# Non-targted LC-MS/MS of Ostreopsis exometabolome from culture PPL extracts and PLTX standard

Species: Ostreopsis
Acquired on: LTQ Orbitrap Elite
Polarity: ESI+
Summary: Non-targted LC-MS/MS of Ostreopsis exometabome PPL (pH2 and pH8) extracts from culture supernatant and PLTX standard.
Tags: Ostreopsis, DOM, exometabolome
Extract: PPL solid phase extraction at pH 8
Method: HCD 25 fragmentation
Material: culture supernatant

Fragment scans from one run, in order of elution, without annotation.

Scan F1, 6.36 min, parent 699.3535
peakList = {699.355: 100, 133.086: 2, 181.122: 1, 89.059: 1, 207.138: 1, 149.096: 1, 151.076: 1, 221.154: 1, 121.101: 1, 109.065: 1, 167.107: 1, 87.044: 1, 133.101: 1, 165.128: 1, 145.101: 1, 697.428: 1, 153.091: 1, 197.117: 1}

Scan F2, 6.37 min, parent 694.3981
peakList = {659.362: 100, 363.216: 53, 660.366: 48, 613.357: 48, 275.164: 41, 319.190: 34, 231.137: 25, 407.241: 19, 614.360: 18, 364.219: 13, 661.367: 11, 439.268: 11, 567.276: 9, 623.398: 9, 557.331: 8, 320.193: 7, 395.241: 7, 483.295: 7}

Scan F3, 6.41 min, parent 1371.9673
peakList = {135.117: 100, 121.101: 85, 133.101: 75, 95.085: 73, 147.117: 68, 145.101: 65, 81.070: 61, 249.184: 60, 187.148: 58, 161.132: 58, 93.070: 56, 107.085: 56, 205.158: 54, 163.112: 53, 149.096: 52, 131.085: 52, 119.085: 51, 173.132: 51}

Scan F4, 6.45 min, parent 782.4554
peakList = {747.416: 100, 748.418: 50, 363.216: 43, 275.164: 35, 725.465: 29, 319.190: 29, 701.408: 26, 615.412: 22, 407.242: 16, 702.412: 14, 231.138: 13, 655.331: 12, 633.420: 12, 765.423: 11, 364.219: 11, 780.443: 11, 616.410: 11, 711.448: 10}

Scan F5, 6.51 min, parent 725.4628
peakList = {725.465: 100, 681.379: 2, 665.408: 2, 709.405: 1, 723.452: 1, 666.410: 1, 682.386: 1, 597.327: 1}

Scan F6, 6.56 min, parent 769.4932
peakList = {769.491: 100, 709.439: 1, 725.405: 1}

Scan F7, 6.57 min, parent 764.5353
peakList = {323.206: 100, 747.514: 66, 748.515: 32, 265.165: 22, 381.246: 22, 283.174: 17, 623.360: 13, 762.410: 11, 719.414: 10, 439.286: 10, 324.210: 9, 341.216: 8, 317.657: 6, 729.403: 6, 620.982: 6, 481.308: 6, 237.170: 6, 508.379: 6}

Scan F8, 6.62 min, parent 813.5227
peakList = {813.517: 100, 769.441: 1}

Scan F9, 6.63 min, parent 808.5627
peakList = {367.232: 100, 788.457: 60, 791.537: 39, 792.536: 36, 789.460: 33, 309.190: 27, 425.272: 24, 790.450: 17, 791.427: 16, 368.238: 15, 763.438: 14, 667.384: 13, 327.202: 12, 426.279: 11, 806.422: 10, 765.421: 9, 690.424: 9, 385.245: 7}

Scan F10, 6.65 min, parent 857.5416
peakList = {857.543: 100, 799.405: 1, 839.438: 1}

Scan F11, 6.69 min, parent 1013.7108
peakList = {959.677: 100, 977.670: 94, 941.670: 83, 923.659: 72, 905.648: 55, 960.684: 51, 942.673: 45, 887.638: 44, 978.686: 40, 869.627: 36, 924.661: 31, 906.651: 24, 851.618: 24, 995.661: 21, 888.641: 17, 833.608: 15, 870.633: 11, 852.619: 9}

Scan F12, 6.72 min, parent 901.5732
peakList = {901.569: 100, 843.431: 2, 883.469: 1, 857.488: 1}

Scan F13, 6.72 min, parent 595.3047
peakList = {551.318: 100, 552.321: 12}

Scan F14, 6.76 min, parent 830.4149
peakList = {828.534: 100, 257.189: 23, 330.243: 15, 386.269: 12, 133.085: 10, 830.408: 10, 217.084: 9, 274.216: 8, 89.059: 7, 485.162: 7, 355.100: 6, 520.205: 5, 794.390: 5, 467.153: 5, 233.065: 4, 503.174: 4, 675.548: 3, 185.080: 3}

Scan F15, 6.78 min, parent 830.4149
peakList = {828.535: 100, 770.495: 11, 794.395: 10, 812.396: 8, 776.385: 7, 758.372: 5}

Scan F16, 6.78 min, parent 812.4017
peakList = {794.394: 100, 776.384: 80, 758.373: 56, 795.398: 53, 777.387: 43, 759.376: 28, 520.202: 18, 502.191: 14, 386.268: 12, 740.363: 11, 796.399: 11, 778.390: 9, 485.165: 8, 760.378: 6, 741.367: 6, 337.091: 5, 503.180: 5, 484.180: 4}

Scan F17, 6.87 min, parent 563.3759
peakList = {563.376: 100, 521.271: 4, 505.334: 3, 503.318: 1, 389.250: 1, 447.292: 1, 331.208: 1, 528.361: 1, 543.315: 1, 487.324: 1}

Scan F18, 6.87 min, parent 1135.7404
peakList = {1077.578: 100, 1117.600: 63, 1078.582: 57, 1118.615: 33, 1091.626: 16, 697.487: 14, 1079.581: 12, 823.519: 12, 715.499: 12, 733.507: 11, 643.461: 11, 403.282: 11, 679.474: 10, 625.446: 10, 421.294: 10, 1059.568: 10, 1092.620: 9, 1119.615: 9}

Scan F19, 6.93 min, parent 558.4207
peakList = {541.395: 100, 495.293: 40, 493.336: 38, 521.373: 27, 539.337: 25, 369.225: 23, 538.319: 20, 367.134: 17, 540.318: 14, 463.324: 14, 453.168: 12, 484.252: 11, 295.172: 10, 487.322: 10, 513.301: 10, 433.732: 7, 385.149: 6, 515.354: 6}

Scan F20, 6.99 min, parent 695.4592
peakList = {695.454: 100, 693.439: 3, 635.399: 1, 677.371: 1, 679.390: 1, 678.379: 1}

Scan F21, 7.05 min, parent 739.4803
peakList = {739.480: 100, 737.464: 1}

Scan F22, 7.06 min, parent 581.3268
peakList = {581.329: 100, 425.214: 6, 465.245: 5, 287.146: 3, 199.094: 1, 271.151: 1, 331.172: 1, 303.141: 1, 215.089: 1, 243.119: 1}

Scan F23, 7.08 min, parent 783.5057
peakList = {783.506: 100}

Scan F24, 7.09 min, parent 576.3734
peakList = {503.319: 100, 511.289: 74, 505.334: 57, 517.335: 37, 531.350: 28, 557.332: 21, 504.322: 21, 515.318: 19, 512.293: 15, 518.338: 8, 532.355: 7, 465.284: 6, 574.301: 6, 558.336: 6, 556.315: 6, 519.287: 5, 517.276: 5, 516.324: 4}

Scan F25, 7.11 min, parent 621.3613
peakList = {563.376: 100, 585.362: 36, 603.374: 34, 586.366: 15, 604.378: 13, 561.364: 10, 540.004: 9, 564.381: 8, 559.331: 5, 605.377: 5, 389.212: 5, 619.409: 5, 447.248: 4, 587.366: 4, 505.341: 4, 429.240: 4}

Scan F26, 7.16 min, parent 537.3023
peakList = {537.303: 100, 381.188: 16, 421.219: 11, 519.292: 8, 479.298: 3, 243.120: 3, 520.296: 3, 287.146: 2, 382.192: 2, 259.115: 1, 422.223: 1, 171.063: 1, 480.305: 1, 435.244: 1, 521.298: 1, 199.094: 1, 461.287: 1, 435.188: 1}

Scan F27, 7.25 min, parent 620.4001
peakList = {561.360: 100, 601.350: 35, 563.315: 35, 509.310: 26, 562.365: 24, 600.398: 23, 593.329: 20, 573.305: 9, 602.357: 8, 575.314: 8, 423.276: 7, 432.279: 7, 585.363: 7, 421.258: 7, 527.320: 6, 510.316: 6, 603.379: 5, 555.314: 5}

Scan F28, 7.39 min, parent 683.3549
peakList = {625.355: 100, 683.360: 57, 665.348: 18, 567.276: 5}

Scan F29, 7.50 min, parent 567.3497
peakList = {567.350: 100, 565.392: 11, 291.140: 1, 217.105: 1}

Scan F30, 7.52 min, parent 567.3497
peakList = {567.350: 100, 565.385: 15, 425.214: 5, 465.245: 5, 547.278: 2, 507.289: 2, 287.146: 2, 479.261: 1, 199.094: 1, 271.152: 1, 550.382: 1, 331.172: 1, 548.280: 1, 215.089: 1, 550.287: 1}

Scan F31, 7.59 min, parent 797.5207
peakList = {797.522: 100, 737.467: 1}

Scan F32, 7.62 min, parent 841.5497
peakList = {841.548: 100}

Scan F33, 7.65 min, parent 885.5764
peakList = {885.574: 100}

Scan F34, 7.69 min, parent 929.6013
peakList = {929.601: 100}

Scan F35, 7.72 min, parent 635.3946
peakList = {563.375: 100, 635.395: 27, 561.360: 16, 562.362: 5, 573.361: 5, 589.392: 5, 575.376: 4}

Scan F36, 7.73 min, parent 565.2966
peakList = {565.296: 100, 563.378: 33, 563.314: 2}

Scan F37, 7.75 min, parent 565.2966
peakList = {565.294: 100, 563.375: 69, 547.286: 53, 507.291: 48, 505.331: 4, 519.291: 3}

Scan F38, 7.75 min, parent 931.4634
peakList = {913.456: 100, 929.600: 54, 873.444: 22, 914.462: 22, 895.442: 22, 874.448: 9, 887.484: 7, 689.349: 5, 896.444: 5, 445.220: 5, 869.465: 4, 503.259: 3}

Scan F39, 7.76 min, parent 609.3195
peakList = {609.321: 100, 607.394: 8, 607.316: 3}

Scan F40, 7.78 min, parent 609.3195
peakList = {551.318: 100, 609.317: 50, 591.312: 49, 607.403: 19, 589.364: 6, 509.272: 6, 563.314: 5}

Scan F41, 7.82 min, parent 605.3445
peakList = {559.323: 100, 603.308: 84, 575.318: 40, 560.326: 39, 587.332: 23, 585.297: 21, 576.321: 17, 557.308: 13, 561.347: 11, 586.301: 11, 603.376: 10, 545.375: 8, 531.327: 6, 569.319: 6, 377.079: 5, 558.313: 4, 431.235: 4, 543.322: 4}

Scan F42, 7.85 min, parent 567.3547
peakList = {567.352: 100, 507.291: 19, 547.283: 11, 565.285: 10, 519.292: 5, 465.244: 3, 508.294: 3, 564.380: 3, 548.283: 3, 549.334: 2, 547.347: 1, 549.277: 1, 535.195: 1, 466.247: 1, 440.347: 1, 287.145: 1, 520.298: 1, 548.348: 1}

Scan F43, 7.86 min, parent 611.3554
peakList = {609.316: 100, 369.157: 13, 351.146: 6}

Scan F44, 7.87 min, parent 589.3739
peakList = {587.321: 100, 206.065: 13, 181.122: 7, 587.812: 6, 324.209: 5, 108.906: 4, 275.085: 4, 422.199: 4, 569.332: 4, 558.760: 4, 285.703: 4, 346.143: 3, 366.220: 3, 329.089: 3, 151.127: 3, 413.345: 3, 269.276: 3, 257.826: 3}

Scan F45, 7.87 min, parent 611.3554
peakList = {551.318: 100, 552.322: 23, 591.311: 22, 563.317: 13, 609.323: 13, 509.272: 11, 592.315: 6}

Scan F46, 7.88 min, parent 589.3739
peakList = {531.350: 100, 571.345: 57, 569.313: 19, 561.300: 16, 543.344: 12, 530.310: 11, 570.324: 10, 507.327: 10, 543.288: 7, 587.369: 6, 525.312: 5, 527.327: 5, 489.295: 4, 508.330: 4, 363.162: 4, 349.184: 4, 562.300: 4, 488.223: 3}

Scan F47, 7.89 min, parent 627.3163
peakList = {369.158: 100, 627.317: 82, 351.147: 44, 370.161: 16, 625.395: 13, 352.150: 8, 333.135: 4, 131.070: 4, 392.173: 4, 609.308: 3}

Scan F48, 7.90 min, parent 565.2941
peakList = {565.294: 100, 563.386: 28, 563.317: 13}

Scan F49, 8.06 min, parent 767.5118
peakList = {767.511: 100, 705.474: 4, 706.477: 1}

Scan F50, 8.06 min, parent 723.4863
peakList = {723.484: 100, 661.449: 4, 662.454: 1, 665.447: 1}

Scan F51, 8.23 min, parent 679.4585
peakList = {679.459: 100, 621.419: 1}

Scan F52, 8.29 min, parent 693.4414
peakList = {621.418: 100, 693.438: 30, 622.422: 10, 647.434: 9, 619.403: 9, 631.404: 8, 675.420: 3, 561.358: 3, 648.441: 3}

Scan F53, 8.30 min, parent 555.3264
peakList = {537.317: 100, 455.355: 61, 553.315: 53, 535.317: 50, 456.352: 31, 536.344: 28, 467.186: 25, 511.300: 24, 509.280: 21, 519.331: 20, 519.266: 16, 295.116: 15, 381.152: 15, 221.117: 14, 402.267: 14, 439.241: 13, 271.242: 11, 379.211: 11}

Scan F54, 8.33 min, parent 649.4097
peakList = {649.412: 100, 631.405: 32, 629.359: 12, 589.402: 10, 613.396: 8, 632.413: 7, 591.348: 7, 630.397: 7, 577.358: 6, 612.417: 6, 477.284: 6, 647.410: 5, 615.400: 4, 589.321: 4, 587.373: 3, 585.348: 3, 614.390: 3, 604.407: 3}

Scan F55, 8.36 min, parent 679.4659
peakList = {679.459: 100, 677.444: 12, 621.421: 1, 619.404: 1, 661.383: 1}

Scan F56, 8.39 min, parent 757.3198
peakList = {653.276: 100, 567.239: 70, 671.286: 55, 381.151: 48, 467.187: 47, 481.204: 43, 485.198: 38, 585.250: 36, 295.115: 31, 399.162: 29, 571.235: 27, 657.270: 26, 395.166: 25, 553.224: 24, 654.279: 23, 499.213: 23, 568.243: 17, 672.289: 16}

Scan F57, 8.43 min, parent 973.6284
peakList = {971.612: 100, 973.619: 26, 899.591: 14, 913.611: 5, 900.591: 3, 955.595: 3}

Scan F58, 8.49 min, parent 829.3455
peakList = {725.298: 100, 639.261: 87, 743.308: 73, 827.558: 72, 553.224: 72, 467.188: 64, 657.272: 53, 571.235: 51, 453.172: 45, 367.135: 44, 485.199: 43, 826.556: 41, 381.151: 41, 539.209: 38, 726.301: 37, 281.099: 33, 744.311: 25, 471.183: 25}

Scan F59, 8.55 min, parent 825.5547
peakList = {825.553: 100, 763.518: 5, 764.520: 1, 767.510: 1}

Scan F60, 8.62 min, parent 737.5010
peakList = {737.501: 100}

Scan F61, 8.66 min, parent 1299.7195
peakList = {1264.705: 100, 1246.695: 63, 1281.709: 61, 1263.704: 55, 1282.715: 55, 1245.694: 36, 1228.685: 32, 1066.580: 16, 1210.676: 16, 1227.677: 14, 1192.674: 13, 1084.590: 12, 1209.659: 9, 1102.594: 9, 1120.613: 7, 1174.647: 7, 1083.587: 7, 1048.562: 6}

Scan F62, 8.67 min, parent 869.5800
peakList = {869.580: 100, 867.546: 8, 714.881: 2, 379.975: 1, 699.131: 1, 422.939: 1, 478.705: 1, 173.092: 1, 218.030: 1, 543.465: 1, 202.853: 1, 461.742: 1, 391.312: 1, 57.921: 1, 516.083: 1, 69.879: 1}

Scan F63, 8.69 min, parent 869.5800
peakList = {869.578: 100, 867.564: 18, 849.479: 3, 851.480: 2, 825.526: 2, 850.505: 2, 603.405: 1, 665.430: 1, 811.531: 1, 807.503: 1, 666.439: 1}

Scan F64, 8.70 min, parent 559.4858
peakList = {559.484: 100, 557.308: 42, 557.471: 4, 487.322: 4, 123.117: 2, 271.241: 2, 426.652: 1, 171.936: 1, 357.663: 1, 553.223: 1, 265.031: 1, 135.117: 1, 433.026: 1, 148.049: 1, 189.855: 1}

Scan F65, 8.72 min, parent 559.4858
peakList = {487.324: 100, 541.309: 37, 539.293: 28, 513.320: 22, 456.369: 17, 513.169: 14, 514.168: 14, 515.323: 10, 514.316: 9, 471.306: 9, 540.320: 9, 512.158: 9, 501.276: 9, 541.475: 8, 495.305: 8, 497.321: 8, 557.336: 8, 317.172: 8}

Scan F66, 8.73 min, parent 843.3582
peakList = {843.360: 100, 467.189: 45, 485.199: 35, 381.151: 34, 553.225: 29, 481.204: 25, 567.241: 23, 499.214: 21, 399.162: 20, 295.115: 19, 585.251: 18, 367.136: 17, 571.235: 15, 453.173: 14, 395.168: 13, 653.277: 13, 281.100: 12, 739.313: 12}

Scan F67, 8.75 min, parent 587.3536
peakList = {569.322: 100, 585.475: 48, 567.296: 48, 567.364: 26, 528.294: 24, 568.318: 24, 507.326: 21, 585.344: 20, 543.351: 19, 529.302: 19, 541.340: 18, 527.332: 12, 389.190: 8, 460.027: 8, 525.352: 8, 275.162: 8, 201.081: 8, 202.149: 7}

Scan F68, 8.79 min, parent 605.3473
peakList = {603.355: 100, 329.174: 8, 104.106: 6, 263.128: 4, 373.203: 4, 127.848: 4, 251.126: 3}

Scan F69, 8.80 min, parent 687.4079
peakList = {631.347: 100, 632.350: 43, 575.285: 20, 613.337: 11, 633.353: 8, 576.288: 6, 557.274: 5, 521.274: 5, 614.340: 3}

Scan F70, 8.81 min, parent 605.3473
peakList = {603.410: 100, 545.368: 71, 585.354: 43, 587.334: 32, 429.260: 25, 546.372: 21, 561.372: 20, 586.342: 19, 329.174: 18, 547.320: 12, 543.352: 12, 559.351: 11, 336.050: 10, 503.315: 10, 473.323: 10, 392.114: 9, 373.203: 8, 533.365: 8}

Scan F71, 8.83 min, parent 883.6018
peakList = {883.596: 100, 821.560: 3, 822.564: 1, 825.555: 1}

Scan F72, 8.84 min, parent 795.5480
peakList = {795.543: 100, 737.502: 2}

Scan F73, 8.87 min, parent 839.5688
peakList = {839.569: 100, 89.060: 1, 133.086: 1, 381.147: 1, 121.102: 1, 147.117: 1}

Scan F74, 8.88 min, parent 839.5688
peakList = {839.569: 100, 777.378: 1, 777.531: 1, 781.528: 1}
